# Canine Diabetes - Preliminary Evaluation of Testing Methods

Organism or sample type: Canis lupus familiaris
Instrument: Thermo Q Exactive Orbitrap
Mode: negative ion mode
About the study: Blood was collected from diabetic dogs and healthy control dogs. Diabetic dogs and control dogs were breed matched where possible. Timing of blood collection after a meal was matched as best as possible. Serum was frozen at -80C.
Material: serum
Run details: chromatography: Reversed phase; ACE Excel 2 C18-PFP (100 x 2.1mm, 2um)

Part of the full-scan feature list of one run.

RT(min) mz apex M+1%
0.67 690.534 1.5e5 -
0.67 517.676 1.5e5 -
0.67 613.643 1.4e5 -
0.67 551.669 1.1e5 -
0.67 219.877 1.1e5 -
0.67 701.582 1.1e5 -
0.67 766.549 1.0e5 -
0.67 556.684 1.0e5 -
0.67 544.699 9.1e4 -
0.68 638.608 5.6e5 26
0.68 628.579 4.6e5 37
0.68 524.687 4.6e5 -
0.68 636.612 3.3e5 44
0.68 696.569 3.2e5 39
0.68 584.644 3.2e5 -
0.68 626.582 2.8e5 -
0.68 224.865 2.7e5 -
0.68 507.649 2.0e5 -
0.68 632.581 1.8e5 -
0.68 816.480 1.8e5 -
0.68 708.592 1.7e5 -
0.68 468.726 1.7e5 -
0.68 657.560 1.7e5 -
0.68 604.612 1.6e5 -
0.68 652.542 1.5e5 -
0.68 756.521 1.5e5 -
0.68 646.544 1.4e5 -
0.68 673.601 1.4e5 -
0.68 832.448 1.4e5 -
0.68 654.538 1.3e5 -
0.68 764.556 1.3e5 -
0.68 594.583 1.3e5 -
0.68 623.564 1.3e5 -
0.68 595.583 1.3e5 -
0.68 754.524 1.3e5 -
0.68 602.614 1.2e5 -
0.68 546.654 1.2e5 -
0.68 583.664 1.1e5 -
0.68 668.586 1.1e5 -
0.68 676.567 1.0e5 -
0.68 231.099 9.8e4 -
0.68 872.435 9.2e4 -
0.68 734.466 9.1e4 -
0.68 176.962 8.8e4 -
0.68 398.741 6.2e5 -
0.68 274.792 5.2e5 -
0.68 804.454 4.9e5 -
0.68 574.615 4.5e5 -
0.68 410.721 4.1e5 -
0.68 806.457 3.8e5 -
0.68 802.459 3.6e5 -
0.68 576.657 3.6e5 -
0.68 812.485 3.6e5 -
0.68 458.696 3.2e5 -
0.68 599.599 2.1e5 -
0.68 818.424 2.0e5 -
0.68 820.421 2.0e5 -
0.68 503.632 1.8e5 -
0.68 575.636 1.8e5 -
0.68 808.457 1.8e5 -
0.68 824.510 1.8e5 -
0.68 634.594 1.7e5 -
0.68 633.593 1.7e5 -
0.68 666.595 1.7e5 -
0.68 658.557 1.6e5 -
0.68 400.738 1.5e5 -
0.68 694.566 1.4e5 -
0.68 687.535 1.4e5 -
0.68 656.572 1.4e5 -
0.68 653.541 1.3e5 -
0.68 665.544 1.2e5 -
0.68 515.678 1.1e5 -
0.68 800.408 1.1e5 -
0.68 675.573 1.0e5 -
0.68 669.579 1.0e5 -
0.68 637.563 9.5e4 -
0.68 662.526 9.1e4 -
0.68 586.641 8.3e4 -
0.68 514.658 6.4e5 -
0.68 354.759 4.7e5 -
0.68 518.698 4.2e5 -
0.68 566.626 3.4e5 -
0.68 584.597 3.3e5 -
0.68 528.636 3.2e5 -
0.68 688.534 2.8e5 -
0.68 526.638 2.6e5 -
0.68 520.605 2.2e5 -
0.68 663.571 1.9e5 -
0.68 746.492 1.9e5 -
0.68 590.584 1.6e5 -
0.68 800.456 1.6e5 -
0.68 603.616 1.5e5 -
0.68 684.539 1.4e5 -
0.68 641.579 1.3e5 -
0.68 662.572 1.3e5 -
0.68 613.599 1.1e5 -
0.68 670.559 1.1e5 -
0.68 681.521 9.3e4 -
0.68 842.476 8.3e4 -
0.68 524.643 8.2e4 -
0.69 352.762 6.6e5 -
0.69 172.023 5.1e5 -
0.69 224.819 4.9e5 -
0.69 586.595 4.8e5 -
0.69 468.680 4.8e5 -
0.69 288.769 4.1e5 -
0.69 350.811 3.6e5 -
0.69 686.540 2.9e5 -
0.69 822.421 2.5e5 -
0.69 408.724 2.4e5 -
0.69 530.633 2.1e5 -
0.69 298.798 2.1e5 -
0.69 466.682 2.0e5 -
0.69 576.612 1.8e5 -
0.69 828.458 1.7e5 -
0.69 342.779 1.6e5 -
0.69 608.638 1.4e5 -
0.69 667.588 1.4e5 -
0.69 661.576 1.3e5 -
0.69 633.546 1.3e5 -
0.69 614.597 1.3e5 -
0.69 582.601 1.2e5 -
0.69 526.683 1.2e5 -
0.69 712.541 1.1e5 -
0.69 672.554 1.1e5 -
0.69 714.535 1.0e5 -
0.69 572.572 9.8e4 -
0.69 649.634 9.4e4 -
0.69 300.748 8.7e4 -
0.69 750.510 7.9e4 -
0.69 226.816 6.5e5 -
0.69 234.848 5.9e5 -
0.69 164.909 5.8e5 -
0.69 576.565 4.8e5 -
0.69 470.677 4.6e5 -
0.69 350.765 4.4e5 -
0.69 588.593 3.9e5 -
0.69 412.718 3.2e5 -
0.69 472.675 2.6e5 -
0.69 476.712 2.6e5 -
0.69 422.747 2.6e5 -
0.69 606.654 2.2e5 -
0.69 830.453 1.8e5 -
0.69 612.598 1.7e5 -
0.69 414.715 1.7e5 -
0.69 840.483 1.7e5 -
0.69 609.629 1.6e5 -
0.69 671.557 1.5e5 -
0.69 604.567 1.3e5 -
0.69 592.629 1.2e5 -
0.69 522.601 1.2e5 -
0.69 644.552 1.2e5 -
0.69 544.658 1.1e5 -
0.69 487.697 1.1e5 -
0.69 612.645 1.0e5 -
0.69 680.589 7.9e4 -
0.69 236.845 5.6e5 -
0.69 362.791 5.2e5 -
0.69 478.709 4.6e5 -
0.69 596.624 4.3e5 -
0.69 360.794 4.1e5 -
0.69 480.706 4.1e5 -
0.69 594.626 3.8e5 -
0.69 420.750 3.7e5 -
0.69 408.770 3.4e5 -
0.69 536.667 3.0e5 -
0.69 598.621 2.8e5 -
0.69 306.830 2.7e5 -
0.69 370.823 2.6e5 -
0.69 538.665 2.6e5 -
0.69 546.696 2.4e5 -
0.69 238.842 2.0e5 -
0.69 134.865 1.9e5 -
0.69 105.957 1.7e5 -
0.69 602.570 1.7e5 -
0.69 654.583 1.5e5 -
0.69 622.629 1.2e5 -
0.69 102.929 1.1e5 -
0.69 594.672 1.1e5 -
0.69 838.489 1.0e5 -
0.69 664.611 9.0e4 -
0.70 302.835 6.1e5 -
0.70 244.877 3.3e5 -
0.70 364.788 3.0e5 -
0.70 604.655 2.6e5 -
0.70 488.737 2.6e5 -
0.70 246.874 2.5e5 -
0.70 418.753 2.3e5 -
0.70 120.928 2.3e5 -
0.70 430.779 2.2e5 -
0.70 486.740 2.0e5 -
0.70 372.820 2.0e5 -
0.70 312.864 2.0e5 -
0.70 428.781 2.0e5 -
0.70 548.693 1.9e5 -
0.70 314.861 1.8e5 -
0.70 490.734 1.6e5 -
0.70 540.662 1.5e5 -
0.70 176.889 1.1e5 -
0.70 128.960 2.6e5 -
